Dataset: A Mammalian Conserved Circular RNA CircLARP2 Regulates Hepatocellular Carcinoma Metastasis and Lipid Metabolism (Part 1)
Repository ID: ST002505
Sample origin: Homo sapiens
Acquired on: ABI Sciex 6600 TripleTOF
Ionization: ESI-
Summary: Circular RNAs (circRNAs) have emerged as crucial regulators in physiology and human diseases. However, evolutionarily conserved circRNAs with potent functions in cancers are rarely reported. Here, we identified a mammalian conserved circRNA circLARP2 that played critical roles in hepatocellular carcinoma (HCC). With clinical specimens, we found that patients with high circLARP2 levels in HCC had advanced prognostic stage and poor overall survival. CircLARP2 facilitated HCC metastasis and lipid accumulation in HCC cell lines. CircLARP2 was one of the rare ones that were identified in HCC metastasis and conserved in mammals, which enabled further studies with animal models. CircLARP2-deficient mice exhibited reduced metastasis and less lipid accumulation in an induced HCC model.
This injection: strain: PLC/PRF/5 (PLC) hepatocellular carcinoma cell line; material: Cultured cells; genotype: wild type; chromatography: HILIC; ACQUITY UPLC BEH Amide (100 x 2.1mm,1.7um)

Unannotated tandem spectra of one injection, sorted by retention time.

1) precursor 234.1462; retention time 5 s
42.0016(0.175)
45.9944(0.100)
59.0117(0.100)
60.0165(0.100)
61.9864(1.000)
63.9926(0.450)
65.9953(0.100)
76.9728(0.275)
79.9549(0.100)
92.9261(0.100)
118.0214(0.100)
120.0388(0.100)
121.0230(0.100)
122.0345(0.100)
133.0124(0.100)
155.9421(0.350)
164.0318(0.275)
190.0177(0.175)
197.8997(0.925)
198.8953(0.175)
215.9164(1.000)
216.9127(0.275)

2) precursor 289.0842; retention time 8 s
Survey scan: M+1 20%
61.9908(0.591)
76.9740(0.032)
89.0183(0.032)
92.0276(0.032)
92.9234(0.032)
94.9800(0.064)
108.0154(0.032)
116.9249(0.032)
118.9253(0.032)
119.9464(0.064)
121.0292(0.032)
146.9683(0.095)
151.0383(0.032)
158.0354(0.032)
167.0327(0.032)
171.1364(0.064)
184.0492(0.032)
193.0064(0.032)
211.0385(0.064)
212.0440(0.354)
233.0974(0.095)
289.0833(1.000)

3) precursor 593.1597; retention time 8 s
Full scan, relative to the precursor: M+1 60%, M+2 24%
119.9480(0.011)
146.9632(0.172)
204.9310(0.022)
231.9426(0.022)
262.8833(0.022)
264.8783(0.011)
322.8436(0.022)
347.8607(0.011)
349.8711(0.011)
366.9078(0.011)
374.8608(0.011)
376.8766(0.011)
423.8428(0.011)
458.8067(0.011)
499.1038(0.011)
500.1151(0.011)
533.1054(0.011)
549.1705(0.011)
593.1608(1.000)

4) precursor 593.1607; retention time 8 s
61.9897(0.010)
119.9434(0.030)
146.9666(0.135)
204.9249(0.030)
231.9447(0.030)
264.8760(0.010)
289.8938(0.010)
310.0340(0.010)
322.8234(0.010)
322.8385(0.030)
338.8754(0.010)
376.8712(0.010)
473.1687(0.010)
476.7853(0.010)
591.2903(0.020)
593.1608(1.000)

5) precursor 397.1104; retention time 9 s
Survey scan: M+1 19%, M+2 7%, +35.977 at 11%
59.0149(0.273)
61.9875(0.157)
83.0513(0.041)
92.9261(0.041)
94.9266(0.041)
96.9594(0.064)
108.0241(0.116)
118.9666(0.041)
119.9464(0.116)
146.9666(0.105)
172.9647(0.064)
254.9026(0.192)
280.9115(0.064)
289.0905(0.064)
325.1198(0.105)
341.1140(0.552)
342.0930(0.081)
342.1139(0.064)
353.1167(0.081)
355.0865(0.064)
369.1100(1.000)
370.1231(0.105)

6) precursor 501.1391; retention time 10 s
59.0117(0.010)
61.9897(0.016)
94.9198(0.006)
118.0321(0.006)
119.9464(0.016)
141.0166(0.010)
143.1084(0.006)
146.9734(0.016)
157.0179(0.006)
157.1200(0.006)
160.9332(0.006)
179.8981(0.006)
194.9301(0.006)
210.8466(0.006)
224.1028(0.010)
276.9503(0.016)
358.8883(0.016)
384.8675(0.010)
473.1412(0.010)
499.5496(0.010)
499.5842(0.010)
501.1337(1.000)

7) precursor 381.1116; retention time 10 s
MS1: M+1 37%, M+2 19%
42.9992(0.043)
59.0149(0.130)
61.9864(0.217)
75.0069(0.043)
92.9275(0.087)
94.9184(0.043)
96.9553(0.043)
116.9735(0.043)
118.9651(0.087)
119.9418(0.087)
121.9476(0.087)
146.9649(0.217)
147.9648(0.043)
154.9418(0.043)
157.1270(0.043)
177.9022(0.043)
179.9019(0.043)
196.0480(0.043)
212.0460(0.043)
216.9976(0.043)
353.1219(0.130)
381.1112(1.000)

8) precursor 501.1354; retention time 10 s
92.9234(0.018)
119.9434(0.009)
141.0149(0.009)
146.9700(0.018)
213.0539(0.009)
258.9319(0.009)
276.9456(0.009)
379.0922(0.009)
380.1051(0.009)
381.1084(0.018)
381.3444(0.009)
381.3800(0.018)
419.0860(0.009)
473.1259(0.009)
499.5685(0.009)
501.1337(1.000)

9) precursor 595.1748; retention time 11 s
61.9908(0.043)
119.9464(0.025)
121.9430(0.025)
146.9717(0.242)
165.8942(0.025)
204.9189(0.043)
206.9171(0.025)
231.9383(0.043)
262.8674(0.025)
262.8833(0.025)
291.8949(0.025)
293.8162(0.043)
308.8673(0.068)
320.8295(0.025)
320.8471(0.025)
324.8235(0.025)
340.8701(0.025)
349.8685(0.043)
393.8395(0.043)
501.1306(0.043)
577.1619(0.137)
595.1816(1.000)

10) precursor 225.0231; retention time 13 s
41.0023(0.053)
41.9971(0.053)
45.9896(0.053)
59.0160(1.000)
61.9897(0.106)
92.9275(0.053)
96.9608(0.106)
97.0688(0.053)
98.9565(0.053)
99.0040(0.106)
107.9876(0.053)
108.0110(0.053)
109.0298(0.212)
118.9375(0.053)
129.0940(0.106)
141.0182(0.106)
143.1100(0.795)
149.0092(0.106)
151.0090(0.053)
153.1281(0.159)
154.0232(0.053)
166.0155(0.053)

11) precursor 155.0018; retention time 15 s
59.0138(1.000)
76.9703(0.093)
136.9351(0.018)

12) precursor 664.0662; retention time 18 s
664.0641(1.000)
